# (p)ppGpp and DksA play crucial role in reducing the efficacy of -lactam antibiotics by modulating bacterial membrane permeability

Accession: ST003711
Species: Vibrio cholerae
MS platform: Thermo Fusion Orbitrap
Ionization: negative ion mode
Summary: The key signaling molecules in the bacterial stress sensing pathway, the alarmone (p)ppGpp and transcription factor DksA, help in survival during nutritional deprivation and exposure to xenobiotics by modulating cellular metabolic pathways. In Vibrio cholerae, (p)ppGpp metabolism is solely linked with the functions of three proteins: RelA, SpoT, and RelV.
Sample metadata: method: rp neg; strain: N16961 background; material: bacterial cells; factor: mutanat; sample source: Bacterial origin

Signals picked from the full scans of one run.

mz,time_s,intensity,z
261.8134,228,4.2e3,-
244.9857,228,4.1e3,-
350.9284,228,3.8e3,-
238.9372,228,3.5e3,-
117.0192,230,3.4e4,-
128.9594,230,2.2e4,-
384.9357,230,1.2e4,-
394.8909,230,1.1e4,-
238.9318,230,1.1e4,-
208.9367,230,8.3e3,-
401.9257,230,6.9e3,-
327.9213,230,6.5e3,-
294.9536,230,6.1e3,-
179.0349,230,5.3e3,-
185.0455,230,4.7e3,-
552.0853,230,4.0e3,-
211.9180,230,3.9e3,-
146.9340,230,3.5e3,-
85.0293,230,3.1e3,-
136.8929,231,3.7e3,-
471.0357,233,1.9e4,-
140.0352,233,4.0e3,-
365.0409,235,1.6e4,-
357.1054,235,7.2e3,-
68.9956,235,6.7e3,-
412.0424,238,2.8e4,-
376.0666,238,1.9e4,-
366.0458,238,1.7e4,-
398.0537,238,1.6e4,-
342.0401,238,1.5e4,-
351.0684,238,1.1e4,-
593.1564,238,8.6e3,2
91.2348,240,7.0e3,-
131.0348,242,3.8e4,-
225.8973,242,3.2e4,-
252.9164,242,2.5e4,-
200.0564,242,1.8e4,-
90.9926,242,1.5e4,-
878.1756,242,7.1e3,-
192.9588,242,4.1e3,-
118.9924,242,4.0e3,-
283.9134,242,3.3e3,-
285.9087,244,3.8e4,-
207.8368,244,2.7e4,-
371.9011,244,2.2e4,-
603.6613,244,2.2e4,-
257.9138,244,2.1e4,-
187.9418,244,1.8e4,-
197.8079,244,1.5e4,-
332.1465,244,1.5e4,-
179.9362,244,1.3e4,-
224.9214,244,1.2e4,-
195.8108,244,1.2e4,-
197.8898,244,1.1e4,-
148.9187,244,9.8e3,-
245.8949,244,7.6e3,-
256.8934,244,7.6e3,-
163.8973,244,6.7e3,-
320.8645,244,5.3e3,-
462.8788,244,5.1e3,-
224.9089,244,5.0e3,-
320.9039,244,5.0e3,-
403.8787,244,4.6e3,-
507.8760,244,4.1e3,-
265.8511,246,3.8e4,-
221.8425,246,2.9e4,-
192.9288,246,2.8e4,-
205.8397,246,2.8e4,-
217.8656,246,2.7e4,-
325.8623,246,1.3e4,-
232.9319,246,1.3e4,-
136.8628,246,1.0e4,-
118.9267,246,9.5e3,-
172.8678,246,7.6e3,-
248.9220,246,7.6e3,-
360.9709,246,6.4e3,-
339.9923,246,6.0e3,-
199.8995,246,5.9e3,-
163.8468,246,5.0e3,-
536.1194,246,4.4e3,-
356.8307,246,3.9e3,-
153.8999,246,3.8e3,-
282.9410,246,3.4e3,-
565.0479,246,3.3e3,-
466.0871,247,3.3e4,-
662.2168,247,2.9e4,1
735.3059,247,2.6e4,-
267.8481,247,2.6e4,-
233.9308,247,2.4e4,-
229.8743,247,2.4e4,-
91.0140,247,1.5e4,-
259.0226,247,1.3e4,-
125.8730,247,1.3e4,-
231.8714,247,8.2e3,-
161.8498,247,5.0e3,-
91.2347,247,4.8e3,-
263.8558,247,4.7e3,-
307.8959,247,4.0e3,-
217.8502,247,4.0e3,-
332.9222,247,3.7e3,-
201.8892,247,3.7e3,-
604.1630,249,9.2e3,-
100.0038,249,5.6e3,-
269.8451,249,5.3e3,-
196.9439,249,5.1e3,-
292.9090,249,5.1e3,-
392.8684,249,4.9e3,-
143.8650,249,4.3e3,-
297.9008,249,4.2e3,-
162.9398,249,4.0e3,-
246.8646,249,3.8e3,-
168.9489,249,3.7e3,-
127.0020,249,3.3e3,-
353.8962,251,1.4e4,-
307.8907,251,1.2e4,-
205.9359,251,9.0e3,-
289.8857,251,7.3e3,-
226.9093,251,6.7e3,-
370.8864,251,5.9e3,-
257.9191,251,4.9e3,-
208.9346,251,4.8e3,-
98.9557,251,4.6e3,-
375.8437,251,4.5e3,-
122.8940,251,4.3e3,-
199.0976,251,4.1e3,-
162.8933,251,3.8e3,-
220.8453,251,3.3e3,-
463.8963,251,3.3e3,-
303.9137,253,2.3e4,1
146.9232,253,1.8e4,-
199.0248,253,1.3e4,-
420.8413,253,9.4e3,-
209.8338,253,9.3e3,-
191.8551,253,9.3e3,-
236.9266,253,8.2e3,-
144.9431,253,6.2e3,-
119.9074,253,6.0e3,-
221.9029,253,5.7e3,-
325.9013,253,5.6e3,-
388.8914,253,5.4e3,-
424.8183,253,5.3e3,-
167.8366,253,5.1e3,-
158.8466,253,4.9e3,-
300.9024,253,4.8e3,-
182.9000,253,4.3e3,-
159.8785,253,4.2e3,-
263.9556,253,4.0e3,-
155.0713,253,4.0e3,-
141.0192,253,3.6e3,-
102.9333,253,3.4e3,-
462.0671,254,3.3e4,-
599.6470,254,2.1e4,-
615.1118,254,1.6e4,-
150.9828,254,1.2e4,-
275.9188,254,7.6e3,-
571.1363,254,6.0e3,-
323.9004,254,5.7e3,-
416.8470,254,5.7e3,-
219.8627,254,5.6e3,-
350.9284,254,5.1e3,-
324.8809,254,4.9e3,-
237.9077,254,4.8e3,-
189.8706,254,4.0e3,-
285.0005,254,4.0e3,-
442.0526,256,3.6e4,-
354.1057,256,2.6e4,1
468.5084,256,1.6e4,-
400.1112,256,1.2e4,-
791.2594,256,9.9e3,-
216.8803,256,6.5e3,-
101.9336,256,5.1e3,-
164.9474,256,5.0e3,-
320.8865,256,4.9e3,-
177.0404,256,4.2e3,-
124.0402,256,4.1e3,-
76.9878,256,2.6e3,-
214.8800,258,2.9e4,-
417.1015,258,7.1e3,-
367.9067,258,5.9e3,-
158.0458,258,4.3e3,-
422.0934,258,4.0e3,-
469.0097,258,3.8e3,-
191.9314,258,3.6e3,-
390.0823,258,2.8e3,-
633.1107,260,3.4e4,2
628.6368,260,2.4e4,-
607.6430,260,2.3e4,-
315.8335,260,2.1e4,-
190.0179,260,1.7e4,-
621.1221,260,1.7e4,2
625.6291,260,1.6e4,-
317.8305,260,1.5e4,-
644.1015,260,8.4e3,-
241.8992,260,7.7e3,-
185.8656,260,6.1e3,-
215.9219,260,4.0e3,-
548.6553,260,3.8e3,-
102.0276,260,2.7e3,-
259.8164,261,2.4e4,-
216.8771,261,1.1e4,-
199.8050,261,7.8e3,-
174.8288,261,5.4e3,-
186.8976,261,5.0e3,-
253.8270,261,5.0e3,-
211.9146,261,2.9e3,-
419.0158,263,3.4e4,-
312.0672,263,2.4e4,-
334.0496,263,1.2e4,-
417.0297,263,5.7e3,-
131.9442,263,3.2e3,-
91.0144,265,1.7e4,-
111.0086,265,3.9e3,-
159.0074,265,3.8e3,-
164.0716,267,3.7e4,-
180.0335,267,1.3e4,-
324.9429,267,4.7e3,-
346.1622,269,1.8e4,-
610.6297,269,1.7e4,2
805.1459,269,1.5e4,-
257.0781,269,1.4e4,-
587.6665,269,1.3e4,-
125.0355,269,1.1e4,-
208.9364,269,7.8e3,-
163.9287,269,6.3e3,-
118.9924,269,4.4e3,-
112.0232,269,3.8e3,-
244.9856,269,3.6e3,-
228.9603,270,2.1e4,-
119.9074,270,6.0e3,-
187.8632,270,3.4e3,-
470.5634,272,3.2e4,2
760.2548,272,1.0e4,-
209.9491,272,9.1e3,-
819.0203,272,7.5e3,-
199.0976,272,5.0e3,-
242.8876,272,4.2e3,-
262.9117,272,3.3e3,-
191.0196,272,3.3e3,-
409.0063,274,2.4e4,2
243.8995,274,1.5e4,-
141.8679,274,6.4e3,-
245.8949,274,6.0e3,-
444.4673,274,5.3e3,-
263.9556,274,3.3e3,-
191.9312,274,3.2e3,-
828.3254,276,3.8e4,-
732.2601,276,2.3e4,-
364.0877,276,1.2e4,-
90.9954,276,1.1e4,-
266.1036,276,1.1e4,-
146.0457,276,5.6e3,-
537.9006,276,5.0e3,-
224.9089,276,4.7e3,-
143.1076,276,2.7e3,-
283.0461,277,1.2e4,-
73.0293,277,5.5e3,-
146.9828,277,4.4e3,-
479.8688,277,4.2e3,-
125.0243,277,3.9e3,-
235.9087,277,3.7e3,-
132.8677,279,3.0e4,-
180.0158,279,2.7e4,-
91.0115,279,1.2e4,-
136.8629,279,8.8e3,-
277.8769,279,6.4e3,-
155.0712,279,4.3e3,-
297.9009,279,4.2e3,-
102.9333,279,3.9e3,-
385.8738,279,3.8e3,-
196.9440,279,3.3e3,-
88.0120,279,3.1e3,-
181.9766,279,3.1e3,-
244.1304,281,1.7e4,-
180.8996,281,1.5e4,-
208.9366,281,9.6e3,-
340.8996,281,4.7e3,-
126.8808,281,4.5e3,-
172.9579,281,4.4e3,-
323.9004,281,4.2e3,-
148.9389,281,4.0e3,-
151.0399,281,3.4e3,-
179.0560,281,2.7e3,-
146.9437,281,2.4e3,-
91.0135,283,1.3e4,-
91.0124,283,9.8e3,-
602.6718,283,9.1e3,-
215.9218,283,5.5e3,-
598.8541,283,4.0e3,-
233.8612,283,3.8e3,-
113.9261,283,3.7e3,-
234.9118,283,3.1e3,-
486.9036,283,2.4e3,-
82.9717,284,3.4e4,-
209.8338,284,7.3e3,-
388.8914,284,5.7e3,-
275.9188,284,5.5e3,-
213.9151,284,4.0e3,-
110.0246,284,3.8e3,-
222.9499,284,3.7e3,-
327.1176,286,2.0e4,-
561.5405,286,2.0e4,2
633.2168,286,9.9e3,-
327.8594,286,7.2e3,-
114.9896,286,6.7e3,-
249.9640,286,6.7e3,-
203.9367,286,6.3e3,-
344.1077,286,6.3e3,-
149.0243,286,5.2e3,-
145.9416,286,4.4e3,-
144.9432,286,4.3e3,-
320.9039,286,3.9e3,-
546.0759,288,8.0e3,-
587.9965,288,5.7e3,-
269.8452,288,4.7e3,-
191.0137,288,4.6e3,-
456.8785,288,4.3e3,-
110.9756,288,3.1e3,-
201.1245,290,2.8e4,-
181.9917,290,1.2e4,-
360.9709,290,4.7e3,-
582.8810,290,4.7e3,-
361.8723,290,4.6e3,-
179.0349,290,4.6e3,-
507.8760,290,3.9e3,-
141.0188,290,3.7e3,-
258.9161,292,2.1e4,-
134.8660,292,1.3e4,-
245.1144,292,1.3e4,-
88.0038,292,1.1e4,-
316.1515,292,1.0e4,-
302.1724,292,6.3e3,-
223.9629,292,5.5e3,-
111.0086,292,4.8e3,-
357.8730,292,4.1e3,-
161.8498,292,3.8e3,-
94.9948,292,3.7e3,-
74.0245,292,3.0e3,-
134.0471,293,3.1e4,-
112.9991,293,1.6e4,-
194.9243,293,1.3e4,-
275.9062,293,1.1e4,-
276.0550,293,1.1e4,-
90.7729,293,7.5e3,-
91.2350,293,7.5e3,-
272.1618,293,5.9e3,-
282.8414,293,3.7e3,-
176.9602,293,3.5e3,-
136.8630,295,9.5e3,-
421.8837,295,5.9e3,-
240.9030,295,5.7e3,-
155.0349,295,3.5e3,-
219.8627,295,3.4e3,-
281.8539,295,2.9e3,-
112.0038,295,2.7e3,-
164.8360,297,2.1e4,-
306.9377,297,1.6e4,-
168.8362,297,1.5e4,-
163.0394,297,6.1e3,-
167.8366,297,5.1e3,-
143.8650,297,4.5e3,-
133.0141,297,4.5e3,-
88.0120,297,4.0e3,-
98.9557,297,3.7e3,-
197.8522,299,6.8e3,-
365.8838,299,5.2e3,-
332.9221,299,5.1e3,-
159.8786,299,4.5e3,-
262.9119,299,3.5e3,-
679.0998,299,3.4e3,-
231.0446,300,2.4e4,-
134.8647,300,2.0e4,-
185.0568,300,1.3e4,-
187.0612,300,7.1e3,-
162.9398,300,6.3e3,-
245.8949,300,4.7e3,-
412.8989,300,3.1e3,-
126.0307,300,3.1e3,-
182.9001,302,4.3e3,-
134.9878,302,4.3e3,-
134.0470,304,2.7e4,-
189.9315,304,7.8e3,-
387.8759,304,4.6e3,-
88.9879,304,4.2e3,-
456.8788,304,3.2e3,-
909.0703,306,1.2e4,-
114.0195,306,5.7e3,-
317.8926,306,2.9e3,-
201.1133,306,2.8e3,-
235.9087,306,2.7e3,-
270.9710,307,5.0e3,-
229.9373,307,4.6e3,-
259.0012,307,4.2e3,-
146.9874,307,3.2e3,-
401.8526,307,3.1e3,-
171.0121,309,1.8e4,-
343.8674,309,3.2e3,-
182.9547,309,2.8e3,-
372.0799,311,2.5e4,-
90.9941,311,1.2e4,-
157.0505,311,1.1e4,-
